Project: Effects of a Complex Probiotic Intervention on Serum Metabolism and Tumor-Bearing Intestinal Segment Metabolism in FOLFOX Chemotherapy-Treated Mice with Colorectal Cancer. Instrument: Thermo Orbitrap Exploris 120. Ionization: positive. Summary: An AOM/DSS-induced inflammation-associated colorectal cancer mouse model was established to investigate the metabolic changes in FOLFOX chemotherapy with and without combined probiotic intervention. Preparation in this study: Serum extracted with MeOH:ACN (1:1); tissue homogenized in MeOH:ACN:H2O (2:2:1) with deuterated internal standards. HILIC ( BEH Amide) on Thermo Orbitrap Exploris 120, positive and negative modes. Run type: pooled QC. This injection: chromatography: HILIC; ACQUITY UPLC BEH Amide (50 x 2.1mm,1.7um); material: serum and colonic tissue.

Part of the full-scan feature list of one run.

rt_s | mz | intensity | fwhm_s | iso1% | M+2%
182 | 416.856 | 4.8e5 | 3 | - | -
182 | 320.876 | 4.8e5 | 3 | - | -
182 | 490.834 | 4.5e5 | 3 | - | -
182 | 514.871 | 4.5e5 | 3 | - | -
182 | 738.699 | 4.5e5 | 3 | - | -
182 | 335.868 | 4.5e5 | 4 | - | -
182 | 476.903 | 4.2e5 | 5 | - | -
182 | 572.782 | 4.2e5 | 3 | - | -
182 | 534.826 | 4.1e5 | 3 | - | -
182 | 1064.624 | 4.1e5 | 3 | - | -
182 | 74.085 | 3.9e5 | 3 | - | -
182 | 722.727 | 3.7e5 | 3 | - | -
182 | 688.716 | 3.7e5 | 3 | - | -
182 | 708.828 | 3.3e5 | 3 | - | -
182 | 936.633 | 3.2e5 | 3 | - | -
182 | 710.792 | 2.9e5 | 4 | - | -
182 | 385.185 | 2.6e5 | 3 | - | -
182 | 817.698 | 2.5e5 | 3 | - | -
182 | 670.859 | 2.2e5 | 4 | - | -
183 | 428.796 | 2.8e6 | 5 | 7 | 41
183 | 472.785 | 2.8e6 | 5 | 11 | 45
183 | 630.782 | 2.6e6 | 5 | - | -
183 | 768.700 | 1.8e6 | 4 | 27 | -
183 | 334.873 | 1.4e6 | 5 | - | -
183 | 570.761 | 1.1e6 | 5 | 15 | 41
183 | 608.718 | 1.0e6 | 5 | - | -
183 | 526.772 | 1.0e6 | 5 | - | -
183 | 706.695 | 7.6e5 | 3 | - | -
183 | 806.652 | 7.0e5 | 4 | 57 | -
183 | 672.721 | 6.1e5 | 3 | - | -
183 | 378.842 | 5.6e5 | 3 | - | -
183 | 294.879 | 5.6e5 | 5 | - | -
183 | 808.636 | 5.6e5 | 5 | - | -
183 | 280.865 | 5.5e5 | 3 | - | -
183 | 886.655 | 5.4e5 | 3 | - | -
183 | 220.941 | 3.8e5 | 5 | - | -
183 | 212.068 | 3.7e5 | 3 | - | -
183 | 282.862 | 3.6e5 | 3 | - | -
183 | 708.675 | 2.7e5 | 4 | - | -
183 | 566.708 | 2.5e5 | 5 | - | -
183 | 178.863 | 2.4e5 | 4 | - | -
183 | 77.928 | 2.4e5 | 5 | - | -
183 | 79.990 | 2.3e5 | 7 | - | -
183 | 338.076 | 3.0e6 | 3 | - | -
183 | 180.871 | 2.2e6 | 7 | - | -
183 | 274.852 | 1.8e6 | 5 | - | -
183 | 374.809 | 1.4e6 | 5 | - | -
183 | 632.761 | 1.3e6 | 5 | - | -
183 | 156.042 | 1.1e6 | 6 | - | -
183 | 670.718 | 9.9e5 | 5 | - | -
183 | 510.741 | 8.1e5 | 5 | - | -
183 | 182.888 | 6.9e5 | 4 | - | -
183 | 276.850 | 5.4e5 | 5 | - | -
183 | 534.783 | 5.3e5 | 5 | - | -
183 | 376.806 | 4.7e5 | 5 | - | -
183 | 356.855 | 4.6e5 | 5 | - | -
183 | 810.615 | 4.4e5 | 5 | - | -
183 | 334.814 | 3.8e5 | 5 | - | -
183 | 536.785 | 3.6e5 | 5 | - | -
183 | 184.885 | 3.5e5 | 3 | - | -
183 | 380.839 | 3.3e5 | 3 | - | -
184 | 412.764 | 3.0e6 | 5 | - | -
184 | 86.909 | 2.1e6 | 5 | - | -
184 | 414.762 | 1.3e6 | 4 | - | -
184 | 474.764 | 1.3e6 | 6 | - | -
184 | 634.740 | 7.5e5 | 5 | - | -
184 | 672.696 | 6.2e5 | 4 | - | -
184 | 222.823 | 6.0e5 | 3 | - | -
184 | 572.739 | 5.7e5 | 3 | - | -
184 | 476.763 | 5.6e5 | 6 | - | -
184 | 574.719 | 4.7e5 | 4 | - | -
184 | 246.156 | 4.6e5 | 4 | - | -
184 | 138.919 | 4.2e5 | 8 | - | -
184 | 536.763 | 3.9e5 | 8 | - | -
184 | 224.820 | 2.8e5 | 3 | - | -
184 | 331.209 | 2.6e5 | 7 | - | -
184 | 512.719 | 2.5e5 | 6 | - | -
184 | 120.095 | 2.4e5 | 2 | - | -
184 | 550.676 | 2.3e5 | 4 | - | -
184 | 468.731 | 2.2e5 | 7 | - | -
185 | 232.842 | 3.2e6 | 6 | - | -
185 | 476.744 | 1.4e6 | 5 | - | -
185 | 376.788 | 1.3e6 | 6 | - | -
185 | 234.840 | 1.0e6 | 4 | - | -
185 | 372.752 | 9.8e5 | 5 | - | -
185 | 514.699 | 7.1e5 | 5 | - | -
185 | 416.742 | 6.8e5 | 5 | - | -
185 | 636.719 | 6.2e5 | 4 | - | -
185 | 674.675 | 5.5e5 | 5 | - | -
185 | 284.064 | 4.7e5 | 2 | - | -
185 | 318.783 | 4.5e5 | 5 | - | -
185 | 305.093 | 4.1e5 | 2 | - | -
185 | 438.788 | 3.3e5 | 4 | - | -
185 | 278.829 | 3.2e5 | 4 | - | -
185 | 774.632 | 3.1e5 | 5 | - | -
185 | 614.653 | 3.0e5 | 5 | - | -
185 | 373.133 | 2.6e5 | 4 | - | -
185 | 454.697 | 2.5e5 | 5 | - | -
185 | 736.676 | 2.5e5 | 4 | - | -
185 | 370.754 | 2.5e6 | 6 | - | -
185 | 414.743 | 1.6e6 | 5 | - | -
185 | 276.831 | 9.8e5 | 7 | - | -
185 | 452.699 | 5.4e5 | 5 | - | -
185 | 378.786 | 4.9e5 | 5 | - | -
185 | 120.107 | 4.5e5 | 15 | - | -
185 | 338.832 | 3.5e5 | 4 | - | -
185 | 878.567 | 2.9e5 | 5 | 47 | 37
185 | 122.106 | 2.4e5 | 5 | - | -
186 | 162.112 | 1.9e6 | 3 | - | -
186 | 112.087 | 1.3e6 | 4 | - | -
186 | 174.123 | 9.3e5 | 4 | - | -
186 | 478.742 | 7.0e5 | 5 | - | -
186 | 161.092 | 4.9e5 | 3 | - | -
186 | 738.654 | 4.2e5 | 5 | 30 | 63
186 | 538.743 | 4.0e5 | 5 | - | -
186 | 120.048 | 3.0e5 | 5 | - | -
186 | 188.128 | 2.5e5 | 3 | - | -
186 | 840.611 | 2.4e5 | 5 | - | -
187 | 286.105 | 3.4e6 | 3 | 10 | 7
187 | 260.171 | 3.2e6 | 4 | 10 | -
187 | 638.699 | 1.6e6 | 5 | 23 | 51
187 | 576.699 | 9.5e5 | 5 | - | -
187 | 676.654 | 8.0e5 | 5 | 35 | 67
187 | 255.145 | 6.5e5 | 5 | - | -
187 | 578.698 | 5.7e5 | 5 | 19 | -
187 | 776.612 | 5.1e5 | 5 | 34 | 71
187 | 127.050 | 4.2e5 | 5 | - | -
187 | 838.612 | 4.1e5 | 5 | - | -
187 | 333.793 | 4.0e5 | 11 | - | -
187 | 516.698 | 3.8e5 | 5 | - | -
187 | 191.102 | 3.5e5 | 3 | - | -
187 | 876.570 | 3.4e5 | 4 | - | -
187 | 477.738 | 2.7e5 | 9 | - | -
187 | 366.213 | 2.4e5 | 2 | - | -
187 | 415.738 | 5.5e5 | 7 | - | -
187 | 170.117 | 4.2e5 | 9 | - | -
187 | 306.048 | 4.2e5 | 3 | - | -
187 | 256.082 | 3.2e5 | 4 | - | -
187 | 354.780 | 2.8e5 | 11 | - | -
187 | 142.035 | 2.4e5 | 14 | - | -
188 | 218.138 | 3.4e6 | 3 | 9 | -
188 | 114.031 | 2.0e6 | 3 | - | -
189 | 122.082 | 8.9e5 | 3 | - | -
189 | 125.086 | 4.0e5 | 3 | - | -
189 | 161.198 | 2.3e5 | 3 | - | -
189 | 167.244 | 2.3e6 | 3 | - | -
189 | 83.120 | 1.2e6 | 4 | - | -
189 | 86.129 | 5.7e5 | 3 | - | -
189 | 170.254 | 4.5e5 | 3 | - | -
189 | 130.086 | 4.4e5 | 6 | - | -
190 | 177.087 | 8.2e5 | 3 | - | -
190 | 252.998 | 2.9e5 | 3 | - | -
190 | 277.826 | 2.8e5 | 12 | - | -
190 | 300.811 | 2.4e5 | 12 | - | -
191 | 146.081 | 8.2e5 | 6 | - | -
191 | 298.813 | 7.7e5 | 12 | - | -
191 | 216.868 | 3.3e5 | 12 | - | -
191 | 196.097 | 1.1e6 | 3 | - | -
191 | 131.118 | 1.0e6 | 8 | 8 | -
191 | 302.218 | 5.8e5 | 3 | - | -
191 | 285.119 | 5.0e5 | 3 | - | -
191 | 332.031 | 4.6e5 | 8 | - | -
191 | 186.112 | 3.4e5 | 4 | - | -
191 | 276.065 | 3.1e5 | 7 | - | -
192 | 148.097 | 2.5e6 | 8 | 7 | -
192 | 283.062 | 2.3e6 | 4 | - | -
192 | 184.090 | 1.9e6 | 3 | 9 | 6
192 | 70.065 | 1.6e6 | 11 | 7 | -
192 | 112.087 | 1.5e6 | 8 | 6 | 10
192 | 201.117 | 1.1e6 | 4 | 17 | -
192 | 212.091 | 5.4e5 | 3 | - | -
192 | 127.097 | 5.2e5 | 9 | - | -
192 | 228.080 | 5.1e5 | 4 | - | -
192 | 127.123 | 4.4e5 | 13 | - | -
192 | 117.102 | 3.9e5 | 15 | - | -
192 | 157.097 | 2.8e5 | 6 | - | -
192 | 285.059 | 2.4e5 | 3 | - | -
192 | 100.075 | 2.4e5 | 9 | - | -
193 | 146.165 | 2.9e6 | 15 | 8 | -
193 | 118.086 | 2.0e6 | 8 | 6 | 19
193 | 207.097 | 1.5e6 | 4 | - | -
193 | 317.193 | 1.4e6 | 8 | 13 | -
193 | 241.154 | 1.3e6 | 14 | 14 | -
193 | 198.076 | 1.2e6 | 3 | - | -
193 | 75.055 | 9.6e5 | 12 | - | -
193 | 199.119 | 8.3e5 | 4 | - | -
193 | 205.118 | 6.6e5 | 8 | 10 | -
193 | 156.149 | 5.1e5 | 10 | - | -
193 | 294.181 | 4.9e5 | 4 | - | -
193 | 120.011 | 4.8e5 | 4 | - | -
193 | 283.009 | 4.4e5 | 3 | - | -
193 | 329.182 | 3.0e5 | 4 | - | -
193 | 144.102 | 2.5e5 | 4 | - | -
194 | 173.103 | 2.4e6 | 8 | 7 | 12
194 | 104.070 | 2.2e6 | 3 | - | -
194 | 83.060 | 2.1e6 | 13 | - | -
194 | 165.051 | 1.7e6 | 14 | - | -
194 | 188.175 | 1.6e6 | 10 | 10 | -
194 | 160.108 | 8.6e5 | 4 | 10 | -
194 | 181.028 | 8.2e5 | 14 | - | -
194 | 97.076 | 7.4e5 | 9 | - | -
194 | 188.103 | 6.0e5 | 4 | - | -
194 | 172.071 | 3.5e5 | 4 | - | -
194 | 152.070 | 3.3e5 | 8 | - | -
194 | 516.314 | 2.8e5 | 3 | - | -
194 | 167.048 | 2.6e5 | 14 | - | -
194 | 74.071 | 2.6e5 | 8 | - | -
194 | 147.076 | 2.8e6 | 4 | - | -
194 | 230.186 | 2.5e6 | 5 | 12 | -
194 | 109.076 | 1.4e6 | 6 | 6 | -
194 | 74.096 | 1.2e6 | 10 | - | -
194 | 140.002 | 9.5e5 | 14 | - | -
194 | 245.161 | 7.5e5 | 4 | - | -
194 | 216.123 | 6.3e5 | 3 | - | -
194 | 274.274 | 4.4e5 | 9 | 17 | -
194 | 146.980 | 4.3e5 | 8 | - | -
194 | 88.112 | 4.0e5 | 11 | - | -
194 | 229.154 | 3.3e5 | 9 | - | -
194 | 90.091 | 3.1e5 | 10 | - | -
194 | 99.091 | 3.0e5 | 14 | - | -
194 | 260.944 | 2.5e5 | 3 | - | -
194 | 140.118 | 2.5e5 | 7 | - | -
195 | 160.901 | 2.4e6 | 14 | - | -
195 | 145.108 | 9.9e5 | 8 | - | -
195 | 171.149 | 6.8e5 | 14 | 12 | -
195 | 222.988 | 4.3e5 | 3 | - | -
195 | 162.899 | 3.8e5 | 14 | - | -
195 | 225.207 | 3.7e5 | 10 | - | -
195 | 120.097 | 3.6e5 | 10 | - | -
195 | 282.839 | 2.2e5 | 6 | - | -
196 | 215.139 | 5.7e5 | 8 | - | -
196 | 320.163 | 4.9e5 | 3 | - | -
196 | 129.066 | 4.7e5 | 4 | - | -
196 | 84.081 | 4.2e5 | 8 | - | -
196 | 124.024 | 3.4e5 | 12 | - | -
196 | 136.062 | 3.0e5 | 8 | - | -
196 | 88.076 | 2.7e5 | 6 | - | -
196 | 102.127 | 2.4e5 | 11 | - | -
196 | 114.066 | 1.6e6 | 11 | - | -
196 | 128.070 | 1.4e6 | 5 | - | -
196 | 89.107 | 1.1e6 | 9 | - | -
196 | 258.145 | 1.1e6 | 3 | - | -
196 | 182.092 | 1.1e6 | 3 | - | -
196 | 292.175 | 6.7e5 | 4 | - | -
196 | 314.171 | 5.0e5 | 4 | - | -
196 | 114.055 | 2.4e5 | 8 | - | -
196 | 182.081 | 2.4e5 | 8 | - | -
196 | 407.228 | 2.3e5 | 3 | - | -
197 | 218.113 | 2.7e6 | 3 | - | -
197 | 72.081 | 1.6e6 | 8 | - | -
197 | 200.103 | 1.4e6 | 3 | - | -
197 | 86.096 | 1.2e6 | 3 | - | -
197 | 257.124 | 1.1e6 | 3 | - | -
197 | 213.123 | 9.6e5 | 5 | - | -
197 | 177.087 | 8.7e5 | 3 | - | -
197 | 78.956 | 7.8e5 | 6 | - | -
197 | 103.123 | 6.7e5 | 3 | - | -
197 | 230.113 | 6.2e5 | 3 | - | -
197 | 203.150 | 5.0e5 | 4 | - | -
197 | 156.077 | 4.4e5 | 3 | - | -
197 | 86.060 | 4.3e5 | 3 | - | -
197 | 357.224 | 4.3e5 | 5 | - | -
197 | 270.121 | 4.1e5 | 3 | - | -
197 | 269.161 | 4.0e5 | 5 | - | -
197 | 178.107 | 3.7e5 | 4 | - | -
197 | 331.209 | 3.5e5 | 4 | - | -
197 | 310.176 | 3.4e5 | 6 | - | -
197 | 231.145 | 3.2e5 | 2 | - | -
197 | 147.113 | 3.0e5 | 3 | - | -
197 | 326.207 | 2.8e5 | 4 | - | -
197 | 312.192 | 2.7e5 | 5 | - | -
197 | 262.176 | 2.5e5 | 2 | - | -
197 | 258.110 | 2.5e5 | 2 | - | -
197 | 402.246 | 2.3e5 | 3 | - | -
198 | 227.114 | 2.2e6 | 3 | - | -
198 | 144.927 | 1.7e6 | 3 | - | -
198 | 203.139 | 9.0e5 | 3 | - | -
198 | 188.128 | 8.5e5 | 3 | - | -
198 | 157.083 | 3.9e5 | 3 | - | -
198 | 216.022 | 3.4e6 | 3 | - | -
198 | 345.947 | 2.7e6 | 2 | - | -
198 | 279.975 | 2.6e6 | 3 | - | -
198 | 361.978 | 1.7e6 | 3 | - | -
198 | 291.021 | 1.7e6 | 3 | - | -
198 | 451.911 | 9.9e5 | 3 | - | -
198 | 174.011 | 9.9e5 | 3 | - | -
198 | 250.891 | 8.1e5 | 4 | - | -
198 | 239.983 | 7.8e5 | 2 | - | -
198 | 242.962 | 5.1e5 | 7 | - | -
198 | 387.235 | 5.0e5 | 2 | - | -
198 | 144.048 | 4.1e5 | 6 | - | -
198 | 120.966 | 4.0e5 | 5 | - | -
198 | 122.071 | 3.6e5 | 5 | - | -
198 | 266.923 | 2.8e5 | 9 | - | -
199 | 321.986 | 3.1e6 | 3 | - | -
199 | 256.014 | 2.0e6 | 3 | - | -
199 | 380.027 | 1.4e6 | 3 | - | -
199 | 202.969 | 1.1e6 | 5 | - | -
199 | 254.147 | 9.9e5 | 4 | - | -
199 | 509.949 | 7.4e5 | 3 | - | -
199 | 467.943 | 6.0e5 | 3 | - | -
199 | 308.933 | 5.6e5 | 5 | - | -
199 | 443.981 | 5.4e5 | 3 | - | -
199 | 332.136 | 4.1e5 | 3 | - | -
199 | 274.936 | 2.5e5 | 9 | - | -
200 | 702.975 | 2.7e6 | 3 | - | -
200 | 438.916 | 2.7e6 | 5 | - | -
200 | 516.987 | 2.3e6 | 3 | - | -
200 | 644.933 | 2.3e6 | 3 | - | -
200 | 540.948 | 2.3e6 | 3 | 11 | -
200 | 458.945 | 2.0e6 | 4 | - | -
200 | 679.013 | 1.9e6 | 2 | - | -
200 | 622.950 | 1.9e6 | 3 | - | -
200 | 578.961 | 1.9e6 | 3 | - | -
200 | 520.919 | 1.8e6 | 4 | - | -
200 | 504.887 | 1.6e6 | 6 | - | -
200 | 390.994 | 1.5e6 | 3 | - | -
200 | 726.936 | 1.5e6 | 3 | - | -
200 | 704.953 | 1.3e6 | 3 | - | -
200 | 518.966 | 1.3e6 | 3 | - | -
200 | 472.997 | 1.2e6 | 3 | - | -
200 | 462.030 | 1.1e6 | 3 | - | -
200 | 784.978 | 1.1e6 | 3 | - | -
200 | 542.927 | 1.1e6 | 4 | - | -
200 | 646.912 | 1.1e6 | 3 | - | -
200 | 586.891 | 1.1e6 | 5 | - | -
200 | 624.930 | 1.1e6 | 4 | - | -
200 | 460.924 | 9.1e5 | 5 | - | -
200 | 366.975 | 8.9e5 | 3 | - | -
200 | 254.982 | 8.7e5 | 4 | - | -
200 | 808.939 | 8.6e5 | 3 | - | -
200 | 564.909 | 8.4e5 | 4 | - | -
200 | 648.891 | 8.2e5 | 5 | - | -
200 | 602.922 | 7.8e5 | 3 | - | -
200 | 668.895 | 7.7e5 | 3 | - | -
200 | 728.915 | 7.3e5 | 3 | - | -
200 | 626.910 | 7.3e5 | 4 | - | -
200 | 660.963 | 6.2e5 | 3 | - | -
200 | 786.956 | 6.1e5 | 3 | - | -
200 | 730.893 | 5.7e5 | 4 | - | -
200 | 544.906 | 5.7e5 | 6 | - | -
200 | 706.932 | 5.3e5 | 3 | - | -
200 | 732.873 | 5.1e5 | 5 | - | -
200 | 684.925 | 5.0e5 | 3 | - | -
200 | 522.924 | 5.0e5 | 7 | - | -
200 | 448.978 | 4.9e5 | 3 | - | -
200 | 566.888 | 4.5e5 | 7 | - | -
200 | 390.937 | 4.1e5 | 4 | - | -
200 | 378.921 | 4.0e5 | 6 | - | -
200 | 228.022 | 3.9e5 | 4 | - | -
200 | 788.935 | 3.8e5 | 3 | - | -
200 | 172.979 | 3.6e5 | 3 | - | -
200 | 135.003 | 3.6e5 | 5 | - | -
200 | 553.955 | 3.4e5 | 4 | - | -
200 | 870.939 | 3.4e5 | 3 | - | -
200 | 271.973 | 2.6e5 | 4 | - | -
200 | 504.053 | 3.4e6 | 3 | - | -
200 | 569.249 | 3.3e6 | 3 | - | -
200 | 158.030 | 3.1e6 | 3 | - | -
200 | 404.001 | 2.6e6 | 3 | - | -
200 | 387.969 | 2.6e6 | 4 | - | -
200 | 528.014 | 2.5e6 | 3 | - | -
200 | 155.056 | 2.1e6 | 3 | - | -
200 | 610.017 | 1.9e6 | 3 | - | -
200 | 551.975 | 1.7e6 | 3 | - | -
200 | 328.035 | 1.7e6 | 3 | - | -
200 | 376.942 | 1.6e6 | 5 | - | -
200 | 177.037 | 1.5e6 | 3 | - | -
200 | 469.972 | 1.4e6 | 3 | - | -
200 | 529.993 | 1.4e6 | 3 | - | -
200 | 144.984 | 1.3e6 | 5 | - | -
200 | 435.056 | 1.3e6 | 3 | - | -
200 | 447.990 | 1.1e6 | 3 | - | -
200 | 633.978 | 1.0e6 | 3 | - | -
200 | 449.969 | 9.8e5 | 4 | - | -
200 | 369.085 | 9.8e5 | 3 | - | -
200 | 146.019 | 9.3e5 | 5 | - | -
200 | 192.014 | 9.0e5 | 3 | - | -
200 | 365.987 | 8.0e5 | 3 | - | -
200 | 520.945 | 7.5e5 | 5 | - | -
200 | 531.972 | 7.5e5 | 3 | - | -
200 | 270.977 | 7.0e5 | 4 | - | -
200 | 410.038 | 6.9e5 | 3 | - | -
200 | 482.906 | 6.8e5 | 6 | - | -
200 | 493.933 | 6.5e5 | 5 | - | -
200 | 471.951 | 5.9e5 | 4 | - | -
200 | 294.938 | 5.6e5 | 7 | - | -
200 | 511.970 | 5.6e5 | 4 | - | -
200 | 509.965 | 5.6e5 | 2 | - | -
200 | 137.045 | 5.2e5 | 3 | - | -
200 | 575.937 | 4.6e5 | 3 | - | -
200 | 90.976 | 3.7e5 | 4 | - | -
200 | 708.914 | 3.7e5 | 4 | - | -
200 | 617.933 | 3.4e5 | 4 | - | -
200 | 555.934 | 3.4e5 | 4 | - | -
200 | 657.940 | 3.4e5 | 2 | - | -
200 | 593.972 | 3.3e5 | 3 | - | -
200 | 697.958 | 3.2e5 | 3 | - | -
200 | 591.993 | 3.2e5 | 3 | - | -
200 | 106.971 | 3.1e5 | 9 | - | -
